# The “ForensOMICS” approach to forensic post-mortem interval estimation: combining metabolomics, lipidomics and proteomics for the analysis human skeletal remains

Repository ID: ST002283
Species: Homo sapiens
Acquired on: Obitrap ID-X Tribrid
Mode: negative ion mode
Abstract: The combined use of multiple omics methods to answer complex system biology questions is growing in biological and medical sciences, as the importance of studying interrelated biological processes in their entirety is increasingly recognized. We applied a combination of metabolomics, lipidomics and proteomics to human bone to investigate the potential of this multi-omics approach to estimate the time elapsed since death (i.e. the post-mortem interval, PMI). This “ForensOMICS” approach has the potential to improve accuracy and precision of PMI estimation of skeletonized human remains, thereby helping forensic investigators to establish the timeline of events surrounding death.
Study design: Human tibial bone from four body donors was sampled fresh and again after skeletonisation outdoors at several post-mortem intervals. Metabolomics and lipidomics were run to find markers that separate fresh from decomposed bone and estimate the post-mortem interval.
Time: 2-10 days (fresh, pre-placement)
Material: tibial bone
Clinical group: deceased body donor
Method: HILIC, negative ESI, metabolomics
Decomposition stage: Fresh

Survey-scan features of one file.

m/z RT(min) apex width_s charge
769.580 7.84 2.9e4 4 -
967.683 7.84 9.9e4 6 1
721.560 7.84 8.4e4 6 1
647.534 7.84 5.5e4 6 1
708.612 7.84 5.2e4 7 -
923.581 7.84 5.0e4 6 -
1012.711 7.84 3.7e4 9 -
1025.782 7.84 3.6e4 12 -
968.739 7.84 3.1e4 16 -
395.264 7.84 2.9e4 9 -
709.560 7.85 1.2e5 5 1
874.670 7.85 8.5e4 7 -
723.575 7.85 8.2e4 5 1
762.562 7.86 1.2e5 5 -
439.282 7.86 6.3e4 9 -
811.592 7.86 5.0e4 8 -
773.376 7.86 4.5e4 8 -
792.571 7.86 4.1e4 5 1
529.424 7.86 4.1e4 5 -
640.837 7.86 3.7e4 47 -
406.305 7.86 3.3e4 25 -
844.632 7.86 3.2e4 7 -
797.591 7.86 3.2e4 8 -
809.647 7.86 2.9e4 3 -
709.615 7.87 2.9e4 6 -
369.157 7.89 1.4e5 305 -
795.593 7.89 8.8e4 8 -
747.573 7.89 7.7e4 5 -
919.705 7.89 6.5e4 14 -
829.641 7.89 6.1e4 6 -
609.435 7.89 5.3e4 4 -
816.630 7.89 5.2e4 4 -
597.427 7.89 4.9e4 4 -
631.345 7.89 4.4e4 9 -
874.610 7.89 4.2e4 11 -
912.603 7.89 4.0e4 21 -
1100.687 7.89 3.7e4 15 -
877.551 7.89 3.6e4 4 -
927.666 7.89 3.0e4 11 -
790.403 7.89 2.9e4 12 -
451.309 7.90 1.4e5 108 -
911.678 7.90 8.7e4 16 1
879.661 7.90 7.1e4 9 1
678.493 7.90 6.8e4 5 -
818.586 7.90 4.7e4 6 1
578.867 7.90 4.1e4 46 -
727.387 7.90 3.6e4 76 -
997.720 7.90 3.4e4 10 -
417.285 7.90 3.0e4 23 -
781.579 7.90 8.5e4 6 1
705.510 7.90 6.5e4 4 1
835.663 7.90 5.7e4 6 1
849.606 7.90 4.5e4 9 -
661.502 7.90 3.6e4 8 -
1103.705 7.90 2.9e4 4 -
879.612 7.90 2.9e4 9 -
857.599 7.91 6.0e4 11 1
788.577 7.91 5.5e4 5 -
570.844 7.91 3.2e4 30 -
803.563 7.92 7.5e4 5 1
442.892 7.92 6.4e4 30 -
833.649 7.94 8.8e4 9 -
446.261 7.94 4.2e4 17 -
871.549 7.94 2.9e4 5 -
1047.684 7.95 5.5e4 10 1
531.440 7.95 4.7e4 6 1
803.628 7.96 3.3e4 14 -
1115.669 7.96 3.2e4 15 -
1125.701 7.97 9.9e4 12 1
909.626 7.97 3.9e4 6 1
895.684 7.98 8.9e4 10 -
821.648 7.98 7.9e4 6 1
374.905 7.98 5.9e4 34 -
1060.723 7.98 3.2e4 9 -
832.565 7.99 5.4e4 6 1
819.624 7.99 4.9e4 7 1
517.298 8.00 5.5e4 31 -
915.690 8.00 5.0e4 14 -
653.535 8.00 5.0e4 3 -
709.361 8.00 4.7e4 16 -
695.544 8.00 4.3e4 6 1
1124.727 8.00 4.1e4 4 -
709.560 8.01 5.8e4 5 1
847.663 8.02 1.3e5 6 1
815.626 8.02 1.0e5 6 1
1099.684 8.02 5.7e4 13 -
858.579 8.02 5.3e4 9 1
855.655 8.02 2.9e4 7 -
471.382 8.03 5.2e4 5 -
1176.758 8.03 5.1e4 5 1
613.514 8.03 5.1e4 5 1
916.694 8.03 4.0e4 7 -
983.711 8.03 3.4e4 15 -
710.500 8.03 3.0e4 3 -
769.544 8.03 3.0e4 3 -
586.495 8.04 7.6e4 6 1
915.650 8.04 3.9e4 10 1
597.427 8.04 3.7e4 5 -
1037.713 8.04 3.1e4 11 -
853.596 8.05 3.7e4 9 -
